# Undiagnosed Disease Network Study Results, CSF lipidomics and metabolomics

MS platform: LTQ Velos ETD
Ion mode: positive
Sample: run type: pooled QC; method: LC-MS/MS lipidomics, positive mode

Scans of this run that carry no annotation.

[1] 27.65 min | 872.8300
strong (>30%): 855.6892 854.7160 812.6496 599.4269 575.5305 551.5342
medium (5-30%): 826.9406 813.6765 786.4444 630.6052 601.4385 577.5522 573.5056 572.3909 570.5124 552.9879 523.3873 309.2278

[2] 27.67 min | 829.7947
strong (>30%): 571.4965 570.5425 524.4266
medium (5-30%): 813.7212 523.4626

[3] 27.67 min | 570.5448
strong (>30%): 272.2458 225.1138
medium (5-30%): 496.4930 328.2755 299.2002 254.2631 149.0354 136.9694 134.9968 121.0521
weak (<5%): 273.2686 207.2231 163.0724 158.2065 153.0970 151.1082 125.0970 123.0114

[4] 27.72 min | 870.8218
strong (>30%): 852.7947 810.4865 523.5361
medium (5-30%): 862.2449 853.7258 851.6124 837.6561 824.5812 811.5621 792.7101 721.4592 671.6910 645.5307 623.5665 599.4794 564.2722 552.0018 309.0627

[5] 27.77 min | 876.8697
strong (>30%): 617.6218 570.5469
medium (5-30%): 272.2964 225.2210 95.0852
weak (<5%): 254.2857 135.1168 121.1010 109.1009

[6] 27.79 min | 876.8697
strong (>30%): 617.6237 570.5577
medium (5-30%): 859.8283 569.7420
weak (<5%): 616.7878 571.5280

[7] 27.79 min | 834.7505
strong (>30%): 834.7524
medium (5-30%): 592.5279 570.5466 545.4531 523.4708
weak (<5%): 591.5214 569.5405 272.2961 225.2206 109.1009 95.0850

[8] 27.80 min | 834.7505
strong (>30%): 592.4529 545.3742
medium (5-30%): 570.4829
weak (<5%): 591.5081 523.4121

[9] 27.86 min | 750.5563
strong (>30%): 732.6678 390.2348
medium (5-30%): 741.8857 733.5576 731.6046 722.6373 715.6549 692.5076 690.6685 689.9987 665.3174 663.4758 631.3328 387.3770 386.3052 365.3404 364.2859 361.3495

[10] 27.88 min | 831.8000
strong (>30%): 572.5006 571.5106 525.4103 524.4330
medium (5-30%): 814.7102 570.4668 523.4539

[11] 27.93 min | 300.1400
strong (>30%): 283.1033 282.1957
medium (5-30%): 287.8677 264.1329 254.1949 251.9161 241.0321 240.0108 226.2132 214.1099 195.0530 180.9869 180.1279 171.0424 167.9869 161.1705 114.1226 96.0074

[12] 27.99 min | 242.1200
strong (>30%): 225.1972 224.0983 182.0648
medium (5-30%): 223.2251 214.1337 206.0471 200.0604 198.1356 197.2078 195.1576 184.0173 183.0799 169.1724 164.1336 144.0077 123.0976 112.0770 98.0827

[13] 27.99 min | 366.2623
strong (>30%): 349.3132 348.3264 348.2180 338.3200 330.2029 320.2947 305.6654 292.7495 208.0437 197.2451 137.1323 123.1157 120.0968 109.8850 108.9113 107.0208

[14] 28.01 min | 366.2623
strong (>30%): 349.1861 348.1775
medium (5-30%): 338.2218 331.2861 330.2812 320.3014 309.1698 308.1383 307.1826 306.1581 305.2130 292.2398 279.1310 278.3118 236.1718 138.0457 123.0767 109.0617

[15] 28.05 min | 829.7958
strong (>30%): 570.5467 523.4709
medium (5-30%): 272.2961 225.2210 95.0852
weak (<5%): 551.5028 109.1009

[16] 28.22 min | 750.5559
strong (>30%): 750.5647 732.5814 678.5560
medium (5-30%): 733.4258 731.7201 720.2912 715.4729 714.6406 692.4293 690.3008 673.6736 665.2868 664.3470 663.4621 620.3524 390.2305 387.3103 364.1154

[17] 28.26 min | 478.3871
strong (>30%): 461.1713 460.1998
medium (5-30%): 443.2766 442.3032 436.8474 423.2964 421.2475 420.3339 419.4268 418.3864 415.2374 405.1890 391.2127 349.2080 347.1432 343.1669 297.2066 241.1612

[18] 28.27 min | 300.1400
strong (>30%): 283.1235 282.2142 254.2123
medium (5-30%): 258.0981 255.7352 245.0907 243.2699 241.1046 240.1234 212.1770 208.1887 204.0931 190.0909 162.9597 147.1875 138.1008 137.0215 114.0408

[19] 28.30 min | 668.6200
strong (>30%): 469.4430 467.0001 462.8382 455.4937 455.1619 454.8635 311.2935 294.8579 283.2614 227.9877 224.9237 213.9998 172.9003 150.8181 149.1702 146.8195 132.0658

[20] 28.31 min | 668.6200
strong (>30%): 650.5501 371.3562 370.3083 369.2654
medium (5-30%): 659.7256 651.5577 632.7130 609.3508 283.2773
weak (<5%): 633.6090 613.1435 611.2634 610.4713 587.2480 549.4250 323.1786 292.2500 229.2505

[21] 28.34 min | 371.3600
strong (>30%): 289.2655 288.2621 275.2313 274.2919 261.2296 260.2259 259.2079 258.2705 245.2011 244.1737 235.2593 234.2047 204.1484 190.1300 162.0946 161.1019 148.1562 136.0394

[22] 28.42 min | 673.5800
strong (>30%): 655.4601 304.1581 303.1459
medium (5-30%): 656.4158 613.3681 305.1640
weak (<5%): 615.2674 585.4376 543.3228

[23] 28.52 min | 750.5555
strong (>30%): 733.5931 732.5250 731.6752 690.6515 663.4499
medium (5-30%): 741.7852 715.7050 714.7257 704.4805 692.4913 691.7529 687.6031 662.3782 620.4650 506.3602 494.2623 381.3032 379.1280

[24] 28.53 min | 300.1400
strong (>30%): 283.1410 282.0296 265.0662 254.3093 240.9553 240.0263 226.1195 204.1230
medium (5-30%): 273.1447 264.2679 255.9135 227.1740 177.0222 170.1503 145.9907 142.9467 114.0236 112.1188

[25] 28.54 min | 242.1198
strong (>30%): 224.1568 182.0437
medium (5-30%): 225.1855 214.1364 206.0852 199.9489 196.1385 183.9962 182.9458 181.0412 169.9079 169.0388 156.0154 153.0233 142.0394 128.0297 123.0898 98.0745

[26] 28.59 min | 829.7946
strong (>30%): 570.5465 523.4708
medium (5-30%): 272.2962 225.2210 95.0852
weak (<5%): 109.1010

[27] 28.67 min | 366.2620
strong (>30%): 349.2622 348.2450
medium (5-30%): 331.4015 330.3642 309.0640 308.1975 307.1843 306.0511 279.3320 115.0911
weak (<5%): 320.2737 293.1555 292.3388 253.2516 221.2714 180.2039 137.1294 88.1061

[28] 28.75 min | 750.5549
strong (>30%): 733.6089 732.5079 690.5399
medium (5-30%): 731.5734 716.5054 714.6166 692.4309 691.2406 665.3798 663.3273 629.2048 620.4180 615.2302 614.2877 575.4785 477.7858 452.2206 415.2556

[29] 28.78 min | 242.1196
strong (>30%): 225.1277 224.2043 181.9506
medium (5-30%): 242.1188 207.0704 206.1756 200.2105 196.0873 185.1440 184.1529 182.9415 169.1016 164.0924 98.0507 96.0944
weak (<5%): 195.0344 142.1453 114.0161

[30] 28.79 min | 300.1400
strong (>30%): 283.3095 282.2643 113.9269
medium (5-30%): 284.2222 265.1879 258.2005 237.2771 230.0208 228.2837 223.2142 208.1130 196.1972 179.0958 171.1885 115.0496 108.1017 98.0979 96.0584

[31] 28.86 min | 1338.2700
strong (>30%): 1292.7670 839.5934 680.6179
medium (5-30%): 1320.9675 1319.4717 1303.2329 1301.2112 1297.6027 1290.3829 1287.4996 1253.9153 1232.0100 1208.0846 1163.8944 1144.3417 1049.7096 937.9736 877.7936

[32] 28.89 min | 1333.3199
strong (>30%): 1315.1166 1163.2460 1095.5806
medium (5-30%): 1271.3524 1259.5729 1220.0599 1219.1362 1119.2223 1102.8386 890.8070
weak (<5%): 365.2043

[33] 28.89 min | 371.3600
strong (>30%): 289.2866 288.2609 274.3197 261.2406 260.2561 259.2485 258.2369 245.2195 244.2008 243.2127 234.2565 216.1749 204.2144 190.1364 176.1321 162.1025 161.0741 135.0690

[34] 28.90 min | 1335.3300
strong (>30%): 1316.9271 1274.9785 1263.6346
medium (5-30%): 1317.7114 1298.9058 1281.5612 1280.4148 1247.1719 1231.0615 1217.2981 1203.0802 1116.7146 912.7028 909.3542 827.6033 785.3857 616.4879 611.3800

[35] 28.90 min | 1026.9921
strong (>30%): 737.6216 658.5837 369.2468
medium (5-30%): 818.6550 750.6265 738.6243 724.7056 723.5901 710.5775 697.5847 696.6017 670.5753 656.5938 370.3071
weak (<5%): 764.6626 698.7318 642.6486 367.3135

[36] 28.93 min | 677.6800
strong (>30%): 661.3845 659.5990 371.3553 370.3298 369.4198
medium (5-30%): 662.2274 660.4603 641.7258 633.4011 631.5450 621.2701 619.6302 618.4401 617.2856 601.2410 575.5428 355.1870 335.2167

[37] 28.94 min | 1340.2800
strong (>30%): 1323.0571 1322.1665 1320.9474 1311.0789 1310.0588 1308.7184 1304.9893 1297.4304 1296.6600 1290.9760 1254.9697 1177.9291 1088.9294 1087.8739 1086.7194 1073.9697 844.4486 681.6705

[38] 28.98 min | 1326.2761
strong (>30%): 1309.1272 1308.1962 1295.9469 1291.2587 1290.1022 1266.0634 1251.7385 1237.8916 1195.2356 923.8004 814.9933 745.5546
medium (5-30%): 1297.2357 1180.0542 1085.5983 1072.6052 1071.3983 1023.9306

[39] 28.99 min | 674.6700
strong (>30%): 306.2480 305.2445
medium (5-30%): 370.3545 369.3509
weak (<5%): 161.1327 149.1323

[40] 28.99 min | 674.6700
strong (>30%): 306.1821 305.1452
medium (5-30%): 656.4782 369.3452
weak (<5%): 370.3475

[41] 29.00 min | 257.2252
strong (>30%): 201.0896 175.0912 161.0478 147.0294 135.0122
medium (5-30%): 239.0755 229.2422 215.1714 187.1754 173.0836 163.1453 149.0907 132.9774 121.0458 109.0669 107.1455 95.1338 81.1058

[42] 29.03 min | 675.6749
strong (>30%): 659.3873 658.4673 641.2775 370.3221 369.3542
medium (5-30%): 604.1259 575.4523 546.4203 529.5045 515.2792 489.3937 422.2608 343.2039 317.2426 306.0712 253.2318 243.2419 167.2010

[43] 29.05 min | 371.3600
strong (>30%): 371.3580
weak (<5%): 289.2782 275.2661 261.2486 260.2444 245.2168 244.2133 216.1836 176.1503 162.1358 161.1328 150.1354 149.1317 148.1202 147.1171 136.1201 135.1164 109.1010

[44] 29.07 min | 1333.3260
strong (>30%): 1315.4830 1273.4902 1259.0934
medium (5-30%): 1316.2423 1314.4973 1294.7231 1288.9907 1275.2072 1271.3615 1243.1150 1242.1449 1191.3063 1175.8693 1117.1405 952.7278 878.9417 389.2701 343.3542

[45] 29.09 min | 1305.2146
strong (>30%): 1287.8774 1286.9840 1245.1755
medium (5-30%): 1286.2585 1268.9543 1261.3044 1246.3981 1243.4778 1220.3638 1218.0253 1217.2716 1215.8865 1203.3213 1172.8640 1172.0333 1170.0281 953.0046 515.5076

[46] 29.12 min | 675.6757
strong (>30%): 657.6146 615.5616
medium (5-30%): 658.4507 639.8023 629.7694 617.3397 616.4169 591.0134 587.6180 583.4937 571.6104 561.4655 546.4189 545.3662 543.2332 369.3703 305.3277 295.2822

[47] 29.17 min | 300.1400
strong (>30%): 283.3383 282.2310 265.2369
medium (5-30%): 266.3173 256.2563 244.8533 241.2028 240.0760 235.1215 220.1314 213.2074 203.0797 193.1045 168.1576 156.0428 128.0351 112.0090 110.0724

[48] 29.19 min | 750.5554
strong (>30%): 733.6141 732.6082 692.4449 690.6310 688.3473 665.3011
medium (5-30%): 715.5690 704.4467 694.4654 689.6385 643.5644 614.1871 576.5294 560.1812 538.6688 416.2808 197.0190 177.0396

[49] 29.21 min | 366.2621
strong (>30%): 349.1978 348.2202
medium (5-30%): 331.2509 330.2237 320.2580 309.2308 308.1680 307.1690 306.1248 279.0807 264.2825 253.1639 252.1577 234.1827 229.9529 205.1464 181.0882 137.0016

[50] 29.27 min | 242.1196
strong (>30%): 224.1589 183.0190 182.0164
medium (5-30%): 225.2094 214.1732 206.2029 200.0670 199.0197 197.1075 196.0722 184.1360 181.2244 170.0493 169.0904 149.0811 142.1349 137.1786 98.0473

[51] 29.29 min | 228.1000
strong (>30%): 211.1474 210.1542 193.1813 192.1618 186.1505 182.1769 170.0549 169.1571 167.9801
medium (5-30%): 187.1581 175.1714 165.9295 151.0276 140.0320 122.0931 114.0366 112.1364 96.0636

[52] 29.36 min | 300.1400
strong (>30%): 283.1375 282.1848 244.9420
medium (5-30%): 284.0816 264.9488 255.9881 242.0040 239.9780 239.1370 235.9387 207.1389 200.9845 159.0856 151.8831 127.1008 124.0523 114.0670 99.0246

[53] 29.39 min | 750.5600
strong (>30%): 733.5289 732.4910 731.6751 692.6595 691.7878 690.5079 689.8788 665.3943
medium (5-30%): 715.5883 714.2230 704.7380 703.7204 676.4508 669.0668 663.5623 632.7261 614.2199 578.4520

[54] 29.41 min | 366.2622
strong (>30%): 349.2162 348.2403 306.1910
medium (5-30%): 331.2216 330.2271 320.2743 309.2590 308.2487 307.1565 304.1647 281.9045 279.1407 278.2496 268.3047 265.1882 235.9913 169.0525 115.1305

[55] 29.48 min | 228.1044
strong (>30%): 211.1188 210.1949 193.1254 192.1053 186.9749 182.1721 170.1128 169.0857 168.1254
medium (5-30%): 209.1171 191.1856 186.1936 175.1989 156.0884 145.8423 133.9395 113.9619 107.0761

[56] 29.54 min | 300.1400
strong (>30%): 283.2859 241.2176 239.9110
medium (5-30%): 255.2155 254.3068 249.2479 245.7303 184.2126 181.0024 171.9837 160.1640 159.0949 151.9738 127.1213 85.0328
weak (<5%): 267.8518 242.9632 242.2764

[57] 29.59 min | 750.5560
strong (>30%): 733.5958 732.4904 692.5052 690.2209 665.2762
medium (5-30%): 731.6393 716.4810 715.5737 714.4833 704.6064 691.0894 687.3369 676.5475 663.5051 662.5840 661.4536 590.4406 575.7092

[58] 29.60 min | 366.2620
strong (>30%): 349.3436 348.2602 306.2287
medium (5-30%): 331.3557 321.2968 320.3117 315.1211 308.1902 307.2184 303.2268 288.2089 281.1819 279.1194 278.2723 266.2076 265.2581 253.0590 151.1178

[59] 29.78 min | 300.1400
strong (>30%): 282.2961 241.2782
medium (5-30%): 274.2401 259.0243 254.3169 242.2564 240.0920 227.2492 214.8739 211.1956 198.9836 169.0561 168.1224 152.1110 113.0475 108.1037 105.8477
weak (<5%): 186.1789

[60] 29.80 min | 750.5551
strong (>30%): 733.6147 732.5588 715.5029 692.7893 692.0737 690.2712 620.1810
medium (5-30%): 731.6621 720.5730 718.5661 704.4270 666.2747 665.4532 664.7222 646.1268 614.9619 614.0966 513.7394

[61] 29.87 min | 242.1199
strong (>30%): 224.1747 182.0823
medium (5-30%): 225.1916 207.1294 206.1102 200.0195 184.0411 183.0936 181.1228 101.9874 98.1339
weak (<5%): 213.0807 212.1587 200.8415 156.0414 141.9657 123.0893 88.0086

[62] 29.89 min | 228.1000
strong (>30%): 211.1344 210.0028 192.1100 186.1082 170.0764 169.0744 168.0093
medium (5-30%): 200.0690 193.0434 186.8705 182.1945 155.1308 154.1892 141.9327 140.0737 125.1021 81.0973
weak (<5%): 112.0957

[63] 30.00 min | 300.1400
strong (>30%): 283.1566 272.2173 258.1674 254.0464 246.9904 244.3018 241.8633 240.1320 209.1229 208.1109 204.1940 161.1293 158.8719 157.0085
medium (5-30%): 264.1715 237.2143 205.1861 139.9434

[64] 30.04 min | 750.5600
strong (>30%): 733.5155 732.5959 715.7166 693.1455 692.1744 690.5665 665.3492 663.5201
medium (5-30%): 731.7048 723.6456 714.8106 689.4687 632.5297 615.0140 614.0770 607.3714 468.2269 416.2914

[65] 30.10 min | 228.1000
strong (>30%): 211.1024 210.0467 192.1566 170.0749 169.1630 167.9509
medium (5-30%): 193.0901 186.9665 185.9644 182.1218 175.1688 152.0229 150.0672 142.0565 140.0826 132.9474 109.1052 107.9498

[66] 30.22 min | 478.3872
strong (>30%): 461.2786 460.3371 419.3720 418.2560 349.3062 343.1484
medium (5-30%): 442.3564 421.2383 420.2646 416.4703 405.3258 404.3199 392.9627 391.3791 357.2213 348.3463 347.3177 297.2574

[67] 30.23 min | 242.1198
strong (>30%): 225.1329 224.1126 181.9976
medium (5-30%): 206.0701 197.0232 184.0764 183.1453 169.1422 156.1960 154.2020 150.0934 141.9854 126.9955 98.1184 97.1241
weak (<5%): 206.8359 192.1317 164.1457

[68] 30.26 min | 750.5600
strong (>30%): 733.6171 732.5439 692.3631 691.3606 690.3720 665.3414 663.5440 662.4162 614.9396
medium (5-30%): 731.8611 720.2658 715.3781 693.4069 676.5544 674.3281 664.4040 614.0310 390.1482

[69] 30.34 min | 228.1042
strong (>30%): 211.1534 210.2063 192.1216 168.1427
medium (5-30%): 204.8491 200.1218 193.1998 186.1639 182.2033 170.9944 170.1903 166.0233 156.2058 141.9583 140.0830 133.9362 124.1355 112.1158

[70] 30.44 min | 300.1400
strong (>30%): 283.2873 282.0287
medium (5-30%): 264.8056 259.1227 243.0130 242.1234 229.2475 225.2416 224.1671 209.7598 170.9364 159.0437 114.0979 78.9707
weak (<5%): 254.3095 241.0405 109.0769

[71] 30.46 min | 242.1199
strong (>30%): 225.1024 224.2131 182.0048
medium (5-30%): 214.0559 200.1033 199.1963 197.1608 196.0414 184.1181 183.1018 169.0582 164.0921 156.0894 128.0255 109.0243 98.0424
weak (<5%): 165.8943 138.0812

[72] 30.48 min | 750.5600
strong (>30%): 733.6072 732.5226 692.4053 690.6963 665.0942
medium (5-30%): 741.5313 731.6528 715.6808 696.9349 693.2402 691.7578 689.5674 679.6827 668.6317 663.4682 620.3955 614.0336 557.4281

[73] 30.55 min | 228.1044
strong (>30%): 211.1396 210.1602 193.1876 192.0907 185.9930 182.1661 169.9597 168.0338
medium (5-30%): 200.1010 187.0314 175.1344 169.1307 165.1441 142.0420 129.9872 126.1427 124.9699 114.0339

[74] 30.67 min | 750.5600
strong (>30%): 741.9644 733.6084 732.6805 731.9041 692.4996 691.7112 690.7830 689.8766 676.4872 665.1877 663.4742 662.4286 615.0847 614.1506
medium (5-30%): 714.0712 704.2880 620.4422 562.2560
